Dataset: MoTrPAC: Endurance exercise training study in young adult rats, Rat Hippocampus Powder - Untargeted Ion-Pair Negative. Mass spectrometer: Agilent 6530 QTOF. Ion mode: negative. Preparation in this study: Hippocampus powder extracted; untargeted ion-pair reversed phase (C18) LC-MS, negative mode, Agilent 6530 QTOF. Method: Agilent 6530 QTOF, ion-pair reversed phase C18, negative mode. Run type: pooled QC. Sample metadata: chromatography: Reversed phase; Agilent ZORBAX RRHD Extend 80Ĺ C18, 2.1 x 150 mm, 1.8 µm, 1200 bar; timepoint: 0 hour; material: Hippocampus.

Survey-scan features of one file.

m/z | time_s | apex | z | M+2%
632.888 | 14 | 1.3e3 | - | -
452.913 | 16 | 1.1e3 | - | -
592.934 | 17 | 1.3e3 | - | -
656.946 | 17 | 1.2e3 | - | -
119.036 | 18 | 1.5e3 | - | -
310.203 | 19 | 4.4e3 | - | -
450.924 | 19 | 1.3e3 | - | -
236.972 | 20 | 1.8e3 | - | -
574.949 | 21 | 1.9e3 | - | -
638.971 | 21 | 1.5e3 | - | -
520.969 | 22 | 1.1e3 | - | -
558.953 | 23 | 1.2e3 | - | -
576.931 | 24 | 1.1e3 | - | -
622.971 | 26 | 1.5e3 | - | -
614.916 | 27 | 1.4e3 | - | -
478.983 | 27 | 1.1e3 | - | -
545.014 | 27 | 1.0e3 | - | -
618.915 | 30 | 1.2e3 | - | -
698.938 | 34 | 1.2e3 | - | -
712.871 | 34 | 1.1e3 | - | -
634.887 | 35 | 1.9e3 | - | -
494.934 | 37 | 1.1e3 | - | -
554.969 | 38 | 1.1e3 | - | -
576.930 | 39 | 1.2e3 | - | -
482.979 | 39 | 1.2e3 | - | -
528.902 | 39 | 1.1e3 | - | -
682.960 | 39 | 1.1e3 | - | -
650.928 | 39 | 1.1e3 | - | -
368.918 | 39 | 1.1e3 | - | -
532.921 | 40 | 1.8e3 | - | -
614.922 | 40 | 1.4e3 | - | -
734.911 | 41 | 1.1e3 | - | -
558.961 | 42 | 1.6e3 | - | -
618.923 | 42 | 1.4e3 | - | -
512.938 | 42 | 1.0e3 | - | -
432.951 | 43 | 1.2e3 | - | -
283.264 | 44 | 1.0e3 | - | -
656.943 | 46 | 1.1e3 | - | -
600.955 | 47 | 1.4e3 | - | -
400.977 | 47 | 1.1e3 | - | -
534.918 | 48 | 2.0e3 | - | -
334.977 | 49 | 1.6e3 | - | -
236.971 | 49 | 1.1e3 | - | -
592.939 | 50 | 1.9e3 | - | -
492.948 | 50 | 1.4e3 | - | -
536.918 | 50 | 1.1e3 | - | -
694.914 | 50 | 1.1e3 | - | -
634.926 | 50 | 1.1e3 | - | -
510.935 | 51 | 1.8e3 | - | -
572.943 | 51 | 1.2e3 | - | -
700.922 | 51 | 1.2e3 | - | -
387.026 | 52 | 1.0e3 | - | -
616.930 | 53 | 1.6e3 | - | -
640.950 | 53 | 1.1e3 | - | -
560.953 | 53 | 1.1e3 | - | -
552.882 | 54 | 1.4e3 | - | -
698.936 | 54 | 1.2e3 | - | -
630.870 | 54 | 1.1e3 | - | -
394.960 | 54 | 1.1e3 | - | -
574.952 | 55 | 1.5e3 | - | -
116.929 | 56 | 3.5e3 | - | -
692.914 | 56 | 1.4e3 | - | -
612.899 | 56 | 1.0e3 | - | -
452.912 | 57 | 1.3e3 | - | -
440.968 | 57 | 1.2e3 | - | -
610.906 | 58 | 1.7e3 | - | -
825.056 | 61 | 4.6e3 | - | -
1176.971 | 61 | 4.5e3 | - | -
793.000 | 61 | 4.4e3 | - | -
930.958 | 61 | 4.3e3 | - | -
1094.966 | 61 | 4.0e3 | - | -
956.997 | 61 | 3.9e3 | - | -
1046.979 | 61 | 3.9e3 | - | -
624.954 | 61 | 3.5e3 | - | -
874.997 | 61 | 3.5e3 | - | -
1022.994 | 61 | 3.4e3 | - | -
1137.976 | 61 | 3.2e3 | - | -
1056.989 | 61 | 3.2e3 | - | -
1053.982 | 61 | 3.2e3 | - | -
1154.968 | 61 | 3.2e3 | - | -
449.025 | 61 | 3.1e3 | - | -
1112.965 | 61 | 2.9e3 | - | -
982.011 | 61 | 2.4e3 | - | -
658.953 | 61 | 2.0e3 | - | -
783.011 | 62 | 4.8e3 | - | -
986.963 | 62 | 4.7e3 | - | -
1182.509 | 62 | 4.5e3 | - | -
1068.969 | 62 | 4.5e3 | - | -
1141.502 | 62 | 4.5e3 | - | -
1062.000 | 62 | 4.1e3 | - | -
1159.978 | 62 | 3.8e3 | - | -
1178.978 | 62 | 3.8e3 | - | -
455.004 | 62 | 3.7e3 | - | -
740.953 | 62 | 3.5e3 | - | -
1170.988 | 62 | 3.5e3 | - | -
904.955 | 62 | 3.3e3 | - | -
1150.490 | 62 | 3.2e3 | - | -
906.958 | 62 | 3.1e3 | - | -
1071.970 | 62 | 2.3e3 | - | -
804.934 | 62 | 2.1e3 | - | -
542.955 | 62 | 1.7e3 | - | -
1051.009 | 63 | 3.9e3 | - | -
718.028 | 64 | 1.9e3 | - | -
735.075 | 65 | 3.9e3 | - | -
1001.960 | 65 | 3.2e3 | - | -
1109.486 | 65 | 2.8e3 | - | -
698.915 | 65 | 2.2e3 | - | -
1066.926 | 65 | 2.1e3 | - | -
1027.483 | 65 | 1.9e3 | - | -
902.990 | 66 | 4.6e3 | - | -
944.982 | 66 | 4.0e3 | - | -
585.969 | 66 | 3.0e3 | - | -
833.052 | 66 | 3.0e3 | - | -
899.079 | 66 | 2.9e3 | - | -
1050.459 | 66 | 2.6e3 | 2 | -
1063.085 | 66 | 2.4e3 | - | -
1193.012 | 66 | 1.9e3 | - | -
903.495 | 66 | 1.8e3 | - | -
928.517 | 66 | 1.8e3 | - | -
1013.035 | 66 | 1.8e3 | - | -
156.989 | 66 | 1.5e3 | - | -
1077.995 | 67 | 4.7e3 | - | -
1100.519 | 67 | 4.6e3 | - | -
817.089 | 67 | 4.3e3 | - | -
735.087 | 67 | 4.2e3 | - | -
1132.469 | 67 | 4.0e3 | - | -
959.975 | 67 | 3.9e3 | - | -
985.503 | 67 | 3.5e3 | - | -
1098.954 | 67 | 3.4e3 | - | -
1148.926 | 67 | 3.0e3 | - | -
918.970 | 67 | 2.5e3 | - | -
652.008 | 68 | 4.8e3 | - | -
936.012 | 68 | 3.8e3 | - | -
969.025 | 68 | 2.8e3 | - | -
307.025 | 68 | 2.5e3 | - | -
238.992 | 68 | 2.5e3 | - | -
931.037 | 68 | 2.3e3 | - | -
391.106 | 68 | 1.8e3 | - | -
1051.027 | 69 | 4.1e3 | - | -
841.040 | 69 | 4.0e3 | - | -
520.026 | 69 | 3.5e3 | - | -
602.028 | 69 | 3.2e3 | - | -
766.032 | 69 | 3.1e3 | - | -
684.029 | 69 | 3.1e3 | - | -
504.051 | 69 | 3.0e3 | - | -
1185.967 | 69 | 2.8e3 | - | -
595.033 | 69 | 2.5e3 | - | -
806.989 | 70 | 4.9e3 | - | -
947.016 | 70 | 4.8e3 | - | -
865.016 | 70 | 4.3e3 | - | -
677.032 | 70 | 4.1e3 | - | -
1029.016 | 70 | 3.7e3 | - | -
579.058 | 70 | 3.7e3 | - | -
743.061 | 70 | 3.7e3 | - | -
988.966 | 70 | 3.7e3 | - | -
1062.989 | 70 | 3.2e3 | - | -
497.055 | 70 | 2.9e3 | - | -
740.962 | 70 | 2.7e3 | - | -
422.050 | 70 | 2.4e3 | - | -
478.982 | 71 | 4.8e3 | - | -
742.959 | 71 | 4.2e3 | - | -
381.006 | 71 | 3.5e3 | - | -
104.035 | 73 | 3.8e3 | - | -
331.128 | 74 | 4.1e3 | - | -
292.059 | 74 | 2.5e3 | - | -
410.128 | 75 | 3.9e3 | - | -
471.151 | 75 | 3.8e3 | 1 | -
528.107 | 75 | 3.8e3 | - | -
361.137 | 75 | 3.6e3 | - | -
785.206 | 75 | 3.5e3 | - | -
345.144 | 75 | 3.3e3 | - | -
388.150 | 75 | 3.0e3 | - | -
910.223 | 75 | 3.0e3 | - | -
150.078 | 75 | 1.6e3 | - | -
589.091 | 76 | 4.8e3 | - | -
721.180 | 76 | 4.4e3 | - | -
325.125 | 76 | 4.3e3 | - | -
778.136 | 76 | 3.8e3 | - | -
1145.342 | 76 | 3.6e3 | - | -
653.121 | 76 | 3.6e3 | - | -
903.151 | 76 | 3.5e3 | - | -
890.241 | 76 | 3.3e3 | - | -
971.209 | 76 | 3.1e3 | - | -
714.107 | 76 | 2.6e3 | - | -
364.100 | 76 | 2.1e3 | - | -
365.114 | 76 | 2.0e3 | - | -
304.070 | 76 | 1.6e3 | - | -
407.181 | 76 | 1.3e3 | - | -
751.078 | 77 | 3.9e3 | - | -
1124.122 | 77 | 3.6e3 | - | -
616.129 | 77 | 3.4e3 | - | -
508.125 | 77 | 3.2e3 | - | -
839.121 | 77 | 2.9e3 | - | -
741.145 | 77 | 2.6e3 | - | -
521.033 | 77 | 2.6e3 | - | -
375.153 | 77 | 2.2e3 | - | -
771.060 | 77 | 2.1e3 | - | -
873.232 | 77 | 1.9e3 | - | -
376.102 | 77 | 1.5e3 | - | -
646.045 | 77 | 1.2e3 | - | -
762.207 | 78 | 4.6e3 | - | -
755.135 | 78 | 4.5e3 | - | -
668.176 | 78 | 4.1e3 | - | -
793.192 | 78 | 3.7e3 | - | -
786.120 | 78 | 3.1e3 | - | -
918.205 | 78 | 2.9e3 | - | -
374.035 | 78 | 2.3e3 | - | -
1043.221 | 78 | 2.1e3 | - | -
466.123 | 78 | 1.8e3 | - | -
536.088 | 78 | 1.5e3 | - | -
689.232 | 78 | 1.4e3 | - | -
132.923 | 78 | 1.3e3 | - | -
131.082 | 78 | 1.1e3 | - | -
387.164 | 79 | 4.6e3 | - | -
543.163 | 79 | 4.4e3 | - | -
505.105 | 79 | 4.2e3 | - | -
427.127 | 79 | 3.9e3 | - | -
769.282 | 79 | 2.5e3 | - | -
174.088 | 79 | 2.3e3 | - | -
346.093 | 79 | 2.2e3 | - | -
118.051 | 79 | 2.1e3 | - | -
636.175 | 79 | 1.9e3 | - | -
1049.275 | 79 | 1.1e3 | 1 | -
431.191 | 79 | 1.1e3 | - | -
88.041 | 80 | 2.7e3 | - | -
1045.010 | 80 | 2.7e3 | - | -
130.062 | 80 | 2.2e3 | - | -
433.056 | 80 | 2.0e3 | - | -
307.114 | 80 | 1.9e3 | - | -
564.217 | 80 | 1.5e3 | - | -
546.172 | 80 | 1.3e3 | - | -
594.178 | 80 | 1.2e3 | - | -
507.184 | 80 | 1.1e3 | - | -
157.037 | 81 | 1.6e3 | - | -
665.218 | 83 | 1.7e3 | - | -
173.094 | 84 | 2.7e3 | - | -
307.074 | 84 | 1.9e3 | - | -
506.145 | 85 | 3.1e3 | - | -
320.075 | 85 | 2.3e3 | - | -
425.146 | 85 | 1.9e3 | - | -
872.273 | 85 | 1.1e3 | - | -
323.078 | 86 | 4.6e3 | - | -
299.138 | 86 | 3.3e3 | - | -
669.144 | 86 | 3.1e3 | - | -
647.163 | 86 | 3.1e3 | - | -
788.182 | 86 | 2.6e3 | - | -
689.208 | 86 | 2.3e3 | - | -
832.146 | 86 | 2.0e3 | - | -
810.165 | 86 | 1.9e3 | 1 | -
78.959 | 86 | 1.9e3 | - | -
605.116 | 86 | 1.9e3 | - | -
649.078 | 86 | 1.9e3 | - | -
852.211 | 86 | 1.8e3 | - | -
993.227 | 86 | 1.6e3 | - | -
768.114 | 86 | 1.5e3 | - | -
1015.205 | 86 | 1.4e3 | - | -
995.150 | 86 | 1.4e3 | - | -
121.088 | 86 | 1.3e3 | - | -
909.138 | 86 | 1.1e3 | - | -
653.140 | 86 | 1.1e3 | - | -
214.182 | 86 | 1.0e3 | - | -
296.135 | 87 | 2.6e3 | - | -
179.056 | 87 | 2.5e3 | - | -
627.099 | 87 | 2.1e3 | - | -
281.032 | 87 | 1.9e3 | - | -
279.073 | 87 | 1.8e3 | - | -
274.061 | 87 | 1.8e3 | - | -
331.118 | 87 | 1.6e3 | - | -
431.094 | 87 | 1.4e3 | - | -
243.063 | 87 | 1.4e3 | - | -
325.128 | 87 | 1.4e3 | - | -
301.152 | 87 | 1.2e3 | - | -
59.015 | 88 | 2.4e3 | - | -
355.059 | 88 | 1.3e3 | - | -
412.113 | 88 | 1.3e3 | - | -
790.096 | 88 | 1.3e3 | - | -
418.135 | 88 | 1.2e3 | - | -
255.133 | 88 | 1.1e3 | - | -
198.075 | 89 | 2.7e3 | - | -
456.039 | 89 | 1.2e3 | - | -
794.156 | 89 | 1.1e3 | - | -
118.051 | 90 | 1.2e3 | - | -
356.064 | 90 | 1.2e3 | - | -
459.047 | 90 | 1.2e3 | - | -
448.092 | 90 | 1.2e3 | - | -
304.071 | 91 | 1.7e3 | - | -
281.030 | 93 | 1.2e3 | - | -
99.926 | 93 | 1.1e3 | - | -
325.123 | 93 | 1.0e3 | - | -
215.033 | 94 | 2.1e3 | - | -
486.079 | 95 | 2.0e3 | 1 | -
973.157 | 95 | 1.4e3 | - | -
287.008 | 95 | 1.1e3 | - | -
812.080 | 95 | 1.0e3 | - | -
951.180 | 95 | 1.0e3 | - | -
303.013 | 96 | 3.2e3 | - | -
222.015 | 96 | 2.6e3 | - | -
239.937 | 97 | 1.1e3 | - | -
1062.019 | 99 | 4.0e3 | - | -
966.001 | 99 | 3.8e3 | - | -
401.986 | 99 | 1.5e3 | - | -
400.983 | 99 | 1.1e3 | - | -
319.983 | 100 | 1.9e3 | - | -
326.002 | 102 | 1.2e3 | - | -
111.020 | 104 | 2.9e3 | - | -
261.979 | 104 | 1.7e3 | - | -
472.972 | 105 | 1.1e3 | - | -
295.041 | 107 | 2.1e3 | - | -
488.011 | 107 | 1.8e3 | - | -
563.995 | 107 | 1.7e3 | - | -
628.027 | 107 | 1.1e3 | - | -
328.107 | 108 | 4.8e3 | - | -
388.036 | 108 | 3.0e3 | - | -
306.033 | 108 | 2.6e3 | - | -
646.000 | 108 | 1.4e3 | - | -
577.040 | 108 | 1.3e3 | - | -
351.096 | 108 | 1.1e3 | - | -
148.044 | 109 | 4.2e3 | - | -
470.040 | 109 | 2.9e3 | - | -
319.077 | 109 | 2.4e3 | - | -
395.063 | 109 | 1.8e3 | - | -
552.042 | 109 | 1.8e3 | - | -
375.134 | 109 | 1.7e3 | - | -
559.069 | 109 | 1.5e3 | - | -
570.018 | 109 | 1.5e3 | - | -
727.996 | 109 | 1.3e3 | - | -
553.045 | 109 | 1.2e3 | - | -
588.002 | 109 | 1.1e3 | - | -
324.005 | 109 | 1.1e3 | - | -
230.047 | 110 | 2.6e3 | - | -
477.066 | 110 | 1.8e3 | - | -
481.992 | 110 | 1.7e3 | - | -
464.017 | 110 | 1.4e3 | - | -
495.036 | 110 | 1.3e3 | - | -
233.021 | 110 | 1.2e3 | - | -
647.994 | 110 | 1.1e3 | - | -
476.058 | 110 | 1.0e3 | - | -
406.008 | 111 | 1.7e3 | - | -
546.025 | 111 | 1.5e3 | - | -
1079.944 | 111 | 1.1e3 | 1 | -
453.028 | 111 | 1.0e3 | - | -
720.983 | 113 | 1.2e3 | - | -
550.955 | 114 | 1.1e3 | - | -
422.998 | 115 | 1.5e3 | - | -
1155.971 | 115 | 1.0e3 | - | -
143.991 | 116 | 1.8e3 | - | -
400.978 | 116 | 1.5e3 | - | -
716.953 | 116 | 1.2e3 | - | -
539.960 | 116 | 1.1e3 | - | -
387.027 | 116 | 1.1e3 | - | -
505.001 | 117 | 1.2e3 | - | -
552.891 | 117 | 1.0e3 | - | -
720.977 | 118 | 1.9e3 | 1 | 47
538.998 | 119 | 3.8e3 | - | -
580.984 | 119 | 2.0e3 | - | -
446.002 | 119 | 1.7e3 | - | -
532.922 | 119 | 1.4e3 | - | -
514.951 | 119 | 1.3e3 | - | -
734.936 | 119 | 1.3e3 | - | -
457.996 | 119 | 1.2e3 | - | -
692.911 | 119 | 1.1e3 | - | -
436.931 | 119 | 1.0e3 | - | -
562.992 | 120 | 2.1e3 | - | -
498.984 | 120 | 1.8e3 | - | -
135.032 | 120 | 1.7e3 | - | -
528.005 | 120 | 1.4e3 | - | -
217.854 | 120 | 1.4e3 | - | -
622.004 | 120 | 1.3e3 | - | -
732.935 | 120 | 1.3e3 | - | -
734.925 | 120 | 1.2e3 | - | -
636.966 | 120 | 1.2e3 | - | -
616.925 | 120 | 1.1e3 | - | -
614.982 | 120 | 1.1e3 | - | -
574.949 | 121 | 2.2e3 | 1 | -
416.976 | 121 | 1.5e3 | - | -
632.955 | 121 | 1.5e3 | - | -
639.974 | 121 | 1.5e3 | - | -
552.883 | 121 | 1.3e3 | - | -
634.957 | 121 | 1.2e3 | - | -
644.991 | 121 | 1.1e3 | - | -
936.919 | 121 | 1.1e3 | - | -
814.936 | 121 | 1.1e3 | - | -
521.985 | 121 | 1.1e3 | - | -
456.996 | 122 | 3.2e3 | - | -
476.965 | 122 | 1.9e3 | - | -
640.975 | 122 | 1.8e3 | - | -
614.922 | 122 | 1.4e3 | - | -
587.002 | 122 | 1.2e3 | - | -
650.931 | 122 | 1.1e3 | - | -
563.983 | 122 | 1.0e3 | - | -
141.017 | 123 | 4.7e3 | - | -
234.976 | 123 | 3.4e3 | - | -
482.982 | 123 | 2.2e3 | - | -
223.019 | 123 | 1.8e3 | - | -
662.981 | 123 | 1.6e3 | - | -
592.940 | 123 | 1.3e3 | - | -
634.885 | 123 | 1.2e3 | - | -
554.969 | 123 | 1.2e3 | - | -
557.969 | 123 | 1.1e3 | - | -
463.975 | 123 | 1.1e3 | - | -
